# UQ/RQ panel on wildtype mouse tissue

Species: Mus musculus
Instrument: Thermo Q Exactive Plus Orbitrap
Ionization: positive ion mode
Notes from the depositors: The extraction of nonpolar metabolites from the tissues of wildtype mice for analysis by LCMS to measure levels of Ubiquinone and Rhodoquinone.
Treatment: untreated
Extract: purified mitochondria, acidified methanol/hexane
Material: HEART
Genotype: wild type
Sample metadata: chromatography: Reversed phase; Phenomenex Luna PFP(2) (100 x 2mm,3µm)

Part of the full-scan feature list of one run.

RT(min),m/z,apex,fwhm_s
8.33,710.506,2.0e4,5
8.33,727.459,1.7e4,3
8.33,858.666,1.7e4,16
8.33,867.688,1.7e4,9
8.33,738.539,1.6e4,6
8.33,790.584,1.6e4,17
8.33,605.421,1.5e4,3
8.33,661.504,2.4e4,84
8.33,892.683,1.4e4,14
8.33,905.865,2.4e4,3
8.33,733.545,1.7e4,11
8.34,932.870,2.6e4,19
8.34,793.608,2.0e4,1
8.34,639.616,1.5e4,2
8.35,751.522,1.9e4,3
8.35,894.702,1.9e4,6
8.35,791.550,1.8e4,2
8.35,638.617,3.6e4,44
8.35,907.851,2.3e4,2
8.35,907.874,2.4e4,11
8.35,721.495,1.6e4,10
8.36,702.535,2.5e4,64
8.36,930.865,2.4e4,7
8.36,920.709,2.3e4,41
8.36,792.580,2.2e4,3
8.36,933.871,1.7e4,15
8.36,751.534,1.7e4,2
8.36,834.593,1.6e4,2
8.36,648.474,1.4e4,2
8.36,906.859,4.4e4,25
8.36,731.492,1.5e4,2
8.37,677.481,1.9e4,3
8.37,748.544,1.9e4,1
8.37,909.815,3.3e4,11
8.37,951.796,2.0e4,5
8.38,952.787,1.5e4,6
8.38,774.471,5.7e4,12
8.38,925.768,4.3e4,12
8.38,893.705,3.6e4,1
8.38,730.424,3.3e4,12
8.38,896.722,3.2e4,17
8.38,869.704,2.7e4,15
8.38,917.706,2.4e4,5
8.38,907.655,2.1e4,12
8.38,885.697,2.1e4,7
8.38,898.746,2.0e4,1
8.38,871.716,1.8e4,9
8.38,937.721,1.7e4,4
8.38,884.686,1.7e4,2
8.38,705.513,1.6e4,14
8.38,611.354,1.6e4,12
8.38,864.642,1.5e4,3
8.38,911.697,1.5e4,2
8.39,727.462,2.0e4,13
8.39,746.563,1.9e4,9
8.39,639.616,1.7e4,2
8.39,686.417,3.7e4,13
8.39,776.458,2.3e4,4
8.39,713.441,2.0e4,5
8.39,758.571,1.7e4,12
8.39,643.522,1.5e4,7
8.39,645.504,2.2e4,33
8.39,710.505,1.8e4,3
8.40,910.814,2.6e4,9
8.40,880.624,2.2e4,5
8.40,726.454,1.7e4,5
8.40,777.600,1.4e4,2
8.40,605.416,1.8e4,15
8.40,660.492,2.5e4,9
8.40,619.431,1.6e4,3
8.40,693.471,1.5e4,5
8.40,836.591,1.5e4,2
8.41,649.445,2.0e4,4
8.41,814.640,1.7e4,3
8.41,619.438,1.4e4,3
8.41,885.687,1.4e4,2
8.41,904.841,5.2e4,13
8.41,751.528,1.9e4,6
8.41,854.578,1.5e4,5
8.41,832.640,1.5e4,6
8.41,775.466,3.3e4,12
8.42,776.459,2.0e4,1
8.42,935.863,1.6e4,9
8.43,614.485,3.1e4,25
8.43,748.552,2.1e4,5
8.44,706.511,1.5e4,10
8.44,601.465,1.8e4,3
8.44,659.509,1.5e4,12
8.44,911.708,1.8e4,4
8.44,719.551,1.7e4,4
8.44,649.438,1.7e4,5
8.44,910.792,1.6e4,1
8.44,605.530,1.8e4,1
8.45,793.601,2.1e4,11
8.45,923.759,2.0e4,7
8.45,710.509,1.8e4,5
8.45,937.727,1.4e4,2
8.45,757.464,1.5e4,13
8.45,780.559,1.5e4,8
8.45,746.560,1.4e4,3
8.45,788.613,1.9e4,11
8.45,920.701,1.8e4,3
8.45,791.545,1.5e4,2
8.45,883.773,1.6e4,2
8.46,639.615,1.8e4,3
8.46,701.404,2.8e4,3
8.46,907.852,2.3e4,5
8.46,832.629,1.4e4,1
8.47,894.706,2.2e4,7
8.47,659.513,1.8e4,3
8.47,792.578,2.0e4,1
8.47,930.855,1.6e4,5
8.47,605.534,1.5e4,2
8.48,943.718,1.4e4,8
8.48,811.562,1.4e4,5
8.48,834.597,1.7e4,15
8.48,673.534,1.7e4,1
8.48,677.486,1.7e4,5
8.48,629.507,1.7e4,1
8.49,746.566,1.6e4,3
8.49,880.625,2.0e4,4
8.49,776.580,1.7e4,10
8.49,791.559,1.5e4,4
8.49,899.754,2.3e4,5
8.49,878.823,4.4e4,14
8.49,907.851,2.1e4,3
8.50,907.866,2.3e4,2
8.50,601.473,1.5e4,2
8.50,900.760,1.8e4,4
8.50,629.501,1.6e4,4
8.50,776.474,1.5e4,2
8.50,883.797,2.1e4,6
8.50,730.550,2.2e4,2
8.50,643.520,2.1e4,9
8.50,911.692,1.7e4,2
8.50,649.434,1.7e4,3
8.51,941.724,1.6e4,12
8.51,832.648,1.5e4,1
8.51,934.883,3.4e4,67
8.52,879.819,2.6e4,9
8.52,792.584,2.3e4,4
8.52,777.581,1.5e4,8
8.52,774.455,3.0e4,10
8.52,669.427,2.9e4,32
8.52,899.755,2.7e4,6
8.52,701.408,2.7e4,8
8.52,917.702,2.1e4,5
8.52,923.764,2.0e4,6
8.52,863.619,1.8e4,7
8.52,605.531,1.8e4,25
8.52,898.749,1.7e4,4
8.52,935.702,1.7e4,15
8.52,858.670,1.6e4,2
8.52,707.488,1.5e4,16
8.52,790.587,1.5e4,8
8.52,757.465,1.5e4,3
8.52,601.467,2.2e4,11
8.52,751.537,1.7e4,2
8.52,891.676,1.5e4,5
8.52,879.628,2.5e4,2
8.53,682.486,2.3e4,23
8.53,900.750,1.8e4,2
8.54,746.562,1.7e4,13
8.54,867.687,1.5e4,11
8.54,937.718,1.5e4,8
8.54,854.581,1.5e4,9
8.54,894.706,2.2e4,13
8.55,907.645,1.7e4,2
8.55,649.445,1.6e4,3
8.55,835.580,2.4e4,10
8.55,700.558,1.9e4,12
8.55,791.553,1.6e4,4
8.56,751.524,1.8e4,3
8.56,792.589,2.6e4,7
8.56,793.597,2.1e4,3
8.56,883.775,1.7e4,5
8.56,639.617,1.5e4,8
8.57,898.740,1.5e4,2
8.58,673.534,1.7e4,10
8.58,738.542,1.4e4,1
8.58,907.853,1.9e4,7
8.58,909.674,1.8e4,2
8.58,774.592,1.5e4,8
8.58,686.531,2.2e4,2
8.58,900.758,1.8e4,3
8.58,605.419,1.6e4,2
8.58,751.536,2.0e4,4
8.59,836.593,1.5e4,1
8.59,935.895,1.9e4,7
8.60,774.587,1.4e4,2
8.60,686.421,3.3e4,3
8.60,899.752,2.0e4,9
8.60,677.490,1.7e4,3
8.60,619.442,1.4e4,2
8.60,880.615,1.8e4,4
8.61,791.557,1.6e4,1
8.61,749.553,1.5e4,3
8.61,624.604,1.5e4,4
8.61,648.458,1.5e4,2
8.61,710.504,1.9e4,3
